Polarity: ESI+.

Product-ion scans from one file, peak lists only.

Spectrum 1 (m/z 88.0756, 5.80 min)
50.404 = 2;
53.174 = 2;
59.101 = 2;
71.013 = 3;
88.076 = 100

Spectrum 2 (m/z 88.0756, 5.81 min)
70.163 = 2;
88.076 = 100

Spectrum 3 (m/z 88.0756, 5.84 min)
88.076 = 100;
88.112 = 4

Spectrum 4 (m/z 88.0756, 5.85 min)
50.917 = 2;
56.894 = 2;
66.935 = 1;
88.076 = 100

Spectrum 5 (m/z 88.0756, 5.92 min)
52.745 = 2;
53.136 = 2;
58.125 = 2;
59.063 = 2;
88.076 = 100

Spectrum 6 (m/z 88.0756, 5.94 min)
53.934 = 2;
56.895 = 2;
75.076 = 2;
88.076 = 100

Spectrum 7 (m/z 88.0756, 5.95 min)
51.662 = 2;
57.533 = 2;
60.306 = 2;
65.595 = 2;
74.415 = 2;
79.463 = 2;
88.076 = 100

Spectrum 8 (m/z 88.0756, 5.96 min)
52.145 = 2;
61.138 = 2;
73.535 = 2;
83.037 = 2;
85.742 = 2;
88.076 = 100

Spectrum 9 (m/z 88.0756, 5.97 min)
54.053 = 2;
75.555 = 2;
82.259 = 2;
88.076 = 100

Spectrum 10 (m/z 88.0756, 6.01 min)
50.602 = 2;
56.688 = 2;
61.022 = 2;
65.309 = 2;
65.352 = 2;
66.649 = 2;
74.313 = 2;
82.719 = 2;
88.076 = 100

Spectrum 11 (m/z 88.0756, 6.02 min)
88.076 = 100;
88.112 = 3

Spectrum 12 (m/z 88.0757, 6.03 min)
74.019 = 2;
88.076 = 100

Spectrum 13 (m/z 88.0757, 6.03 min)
60.353 = 2;
76.729 = 2;
77.463 = 2;
88.076 = 100

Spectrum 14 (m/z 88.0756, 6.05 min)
50.405 = 3;
88.076 = 100

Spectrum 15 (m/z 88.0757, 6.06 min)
70.066 = 2;
88.076 = 100

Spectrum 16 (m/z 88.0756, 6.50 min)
88.076 = 100;
88.112 = 7

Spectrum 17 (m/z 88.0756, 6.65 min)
54.464 = 2;
88.076 = 100

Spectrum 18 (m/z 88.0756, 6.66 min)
61.999 = 2;
66.978 = 2;
88.076 = 100

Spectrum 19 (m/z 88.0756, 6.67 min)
50.623 = 2;
74.891 = 2;
88.076 = 100

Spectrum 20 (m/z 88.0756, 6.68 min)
62.778 = 2;
68.329 = 2;
70.065 = 2;
88.076 = 100

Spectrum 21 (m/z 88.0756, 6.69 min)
52.346 = 2;
88.076 = 100

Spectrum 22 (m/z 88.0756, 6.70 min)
88.076 = 100;
88.112 = 6

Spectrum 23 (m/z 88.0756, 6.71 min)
53.813 = 2;
88.076 = 100

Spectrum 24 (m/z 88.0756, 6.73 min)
58.505 = 2;
75.266 = 2;
78.681 = 2;
88.076 = 100

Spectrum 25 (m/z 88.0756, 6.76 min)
66.955 = 2;
70.065 = 2;
88.076 = 100

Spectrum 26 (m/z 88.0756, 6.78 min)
70.564 = 1;
88.076 = 100

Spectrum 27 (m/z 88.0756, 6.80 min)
50.911 = 2;
85.947 = 2;
88.076 = 100

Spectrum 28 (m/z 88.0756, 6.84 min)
55.433 = 2;
60.044 = 2;
71.654 = 1;
85.646 = 1;
88.076 = 100

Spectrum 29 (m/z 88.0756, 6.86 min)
66.697 = 1;
68.673 = 2;
70.065 = 2;
88.076 = 100

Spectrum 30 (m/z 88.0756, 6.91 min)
63.366 = 2;
88.076 = 100

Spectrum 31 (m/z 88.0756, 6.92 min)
55.560 = 2;
57.108 = 1;
67.418 = 2;
70.065 = 2;
88.076 = 100

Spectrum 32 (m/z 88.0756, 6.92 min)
81.815 = 2;
88.076 = 100

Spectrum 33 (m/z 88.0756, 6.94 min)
57.910 = 2;
57.998 = 2;
60.922 = 2;
72.106 = 3;
76.900 = 2;
88.076 = 100

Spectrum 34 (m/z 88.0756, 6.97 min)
88.076 = 100;
88.112 = 10

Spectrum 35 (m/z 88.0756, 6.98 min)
62.219 = 4;
88.076 = 100

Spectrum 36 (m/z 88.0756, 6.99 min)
58.227 = 3;
59.832 = 3;
72.482 = 4;
72.505 = 4;
82.901 = 3;
88.076 = 100

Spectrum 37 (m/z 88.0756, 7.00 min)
58.704 = 4;
76.458 = 4;
88.076 = 100

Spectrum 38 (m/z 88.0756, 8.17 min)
70.065 = 4;
88.076 = 100

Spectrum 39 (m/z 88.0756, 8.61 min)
88.076 = 100;
88.112 = 3

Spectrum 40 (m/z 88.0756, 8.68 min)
59.917 = 2;
60.045 = 2;
88.076 = 100

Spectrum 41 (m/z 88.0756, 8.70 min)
55.212 = 2;
71.013 = 3;
88.076 = 100

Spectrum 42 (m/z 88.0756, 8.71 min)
71.013 = 2;
88.076 = 100

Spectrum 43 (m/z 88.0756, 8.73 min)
51.830 = 2;
56.090 = 2;
63.843 = 2;
71.013 = 3;
88.076 = 100

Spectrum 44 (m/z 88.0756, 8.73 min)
61.936 = 2;
79.911 = 2;
83.231 = 2;
88.076 = 100

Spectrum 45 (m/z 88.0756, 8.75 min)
74.807 = 2;
88.076 = 100

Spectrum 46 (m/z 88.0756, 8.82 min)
88.076 = 100

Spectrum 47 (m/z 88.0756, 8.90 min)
86.006 = 4;
88.076 = 100

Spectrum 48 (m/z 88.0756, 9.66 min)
86.006 = 2;
88.076 = 100
